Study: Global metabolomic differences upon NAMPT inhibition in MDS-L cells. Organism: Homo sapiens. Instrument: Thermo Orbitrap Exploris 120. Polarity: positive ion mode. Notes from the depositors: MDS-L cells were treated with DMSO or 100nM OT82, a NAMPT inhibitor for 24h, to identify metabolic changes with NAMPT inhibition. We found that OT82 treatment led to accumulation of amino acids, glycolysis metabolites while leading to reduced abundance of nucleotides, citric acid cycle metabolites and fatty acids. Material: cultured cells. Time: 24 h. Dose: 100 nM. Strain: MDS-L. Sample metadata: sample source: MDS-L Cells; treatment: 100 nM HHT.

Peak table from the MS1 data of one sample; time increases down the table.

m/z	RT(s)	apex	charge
825.457	41	9.3e4	-
812.508	41	9.5e4	-
323.012	41	1.5e5	-
616.633	41	1.1e5	-
540.703	42	5.0e5	-
268.894	42	4.5e5	-
124.938	42	3.9e5	-
496.739	42	3.6e5	-
574.682	42	3.2e5	-
148.043	42	3.2e5	-
542.700	42	3.2e5	-
158.154	42	3.0e5	-
494.742	42	2.9e5	-
123.055	42	2.5e5	-
660.662	42	2.5e5	-
159.031	42	2.4e5	-
418.777	42	2.4e5	-
182.902	42	2.3e5	-
476.736	42	2.1e5	-
496.721	42	1.9e5	-
720.618	42	1.9e5	-
440.777	42	1.8e5	-
660.614	42	1.7e5	-
498.718	42	1.6e5	-
532.698	42	1.3e5	-
612.638	42	1.3e5	-
536.692	42	1.2e5	-
478.733	42	9.2e4	-
594.698	42	9.1e4	-
364.829	42	4.8e5	-
656.620	42	4.5e5	-
502.825	42	4.4e5	-
522.762	42	3.8e5	-
538.706	42	3.8e5	-
416.780	42	3.8e5	-
424.785	42	3.6e5	-
596.664	42	3.5e5	-
542.747	42	3.4e5	-
600.658	42	3.3e5	-
498.783	42	3.2e5	-
378.824	42	3.2e5	-
602.703	42	2.9e5	-
578.724	42	2.8e5	-
580.721	42	2.7e5	-
462.759	42	2.7e5	-
420.822	42	2.4e5	-
658.665	42	2.4e5	-
582.766	42	2.4e5	-
360.819	42	2.2e5	-
380.821	42	2.1e5	-
404.800	42	1.9e5	-
500.780	42	1.9e5	-
275.110	42	1.7e5	-
662.659	42	1.5e5	-
270.891	42	1.4e5	-
242.100	42	1.4e5	-
692.597	42	1.4e5	-
716.623	42	1.3e5	-
438.762	42	1.3e5	-
640.677	42	1.2e5	-
144.952	42	1.2e5	-
622.784	42	1.1e5	-
380.804	42	1.0e5	-
722.662	42	9.3e4	-
440.759	42	9.3e4	-
436.783	42	4.8e5	-
300.863	42	4.4e5	-
484.788	42	3.4e5	-
244.896	42	3.3e5	-
306.871	42	2.9e5	-
464.803	42	2.5e5	-
544.744	42	2.4e5	-
440.824	42	2.4e5	-
484.741	42	2.3e5	-
662.707	42	2.3e5	-
524.807	42	2.1e5	-
638.680	42	2.0e5	-
360.884	42	1.9e5	-
592.653	42	1.7e5	-
636.683	42	1.7e5	-
478.781	42	1.5e5	-
720.665	42	1.5e5	-
604.748	42	1.2e5	-
264.911	42	1.2e5	-
116.995	42	1.2e5	-
554.679	42	1.0e5	-
349.183	42	9.8e4	-
584.763	42	7.9e4	-
624.685	42	7.9e4	-
200.907	42	3.6e5	-
336.840	42	3.1e5	-
718.620	42	2.5e5	-
600.706	42	2.5e5	-
220.118	42	1.8e5	-
474.739	42	1.8e5	-
640.724	42	1.6e5	-
556.742	42	1.5e5	-
480.843	42	1.4e5	-
664.703	42	1.2e5	-
556.677	42	1.2e5	-
558.739	42	1.1e5	-
730.553	42	1.0e5	-
564.729	42	9.6e4	-
452.757	42	9.0e4	-
802.603	42	8.2e4	-
534.695	43	1.7e5	-
776.579	43	1.4e5	-
144.066	43	1.2e5	-
454.754	43	1.1e5	-
158.165	43	1.1e5	-
778.576	43	9.3e4	-
448.715	43	7.7e4	-
140.011	43	2.7e5	-
498.736	43	1.7e5	-
83.060	43	8.2e4	-
690.599	43	7.0e4	-
676.636	43	7.0e4	-
846.487	43	6.5e4	-
612.608	43	5.9e4	-
586.614	43	1.2e5	-
696.638	43	6.8e4	-
496.688	44	6.3e4	-
860.417	44	5.8e4	-
620.547	44	1.5e5	-
175.090	44	1.0e5	-
626.538	44	9.6e4	-
560.637	44	9.4e4	-
902.449	44	9.2e4	-
684.497	44	9.1e4	-
438.685	44	8.1e4	-
652.562	44	8.1e4	-
710.521	44	7.4e4	-
862.432	44	6.8e4	-
928.425	44	6.2e4	-
754.549	44	5.8e4	-
554.648	44	5.4e4	-
948.410	44	5.4e4	-
844.491	44	4.9e4	-
950.407	44	4.7e4	-
494.647	44	3.7e5	-
780.445	44	2.1e5	-
84.045	44	1.8e5	-
778.448	44	1.1e5	-
510.621	44	1.1e5	-
568.579	44	1.0e5	-
798.417	44	9.6e4	-
796.420	44	8.4e4	-
668.570	44	8.0e4	-
840.402	44	7.9e4	-
750.555	44	7.7e4	-
610.612	44	7.3e4	-
552.653	44	7.0e4	-
644.573	44	6.9e4	-
922.386	44	6.6e4	-
870.419	44	6.4e4	-
268.847	44	4.3e4	-
400.738	44	4.2e4	-
722.487	44	1.8e5	-
682.500	44	1.2e5	-
720.490	44	1.1e5	-
752.505	44	1.1e5	-
678.505	44	8.2e4	-
782.490	44	8.1e4	-
696.544	44	7.5e4	-
652.609	44	7.2e4	-
788.434	44	7.0e4	-
660.535	44	6.7e4	-
132.066	44	5.7e4	-
174.957	44	5.3e4	-
404.686	44	5.1e4	-
680.502	45	1.4e5	-
670.520	45	1.2e5	-
502.632	45	1.1e5	-
868.422	45	1.0e5	-
786.485	45	9.6e4	-
76.039	45	9.5e4	-
740.458	45	9.4e4	-
900.357	45	7.1e4	-
738.461	45	6.9e4	-
216.833	45	6.8e4	-
842.399	45	6.5e4	-
802.410	45	6.4e4	-
762.488	45	5.9e4	-
880.402	45	5.8e4	-
552.605	45	2.4e5	-
612.561	45	1.3e5	-
784.488	45	1.1e5	-
728.478	45	7.9e4	-
766.482	45	7.4e4	-
608.615	45	7.2e4	-
187.126	45	7.0e4	-
882.399	45	6.5e4	-
628.535	45	6.3e4	-
157.013	45	5.6e4	-
838.404	45	5.3e4	-
864.429	45	1.3e5	-
554.602	45	1.0e5	-
924.383	45	9.9e4	-
800.414	45	8.8e4	-
452.662	45	8.4e4	-
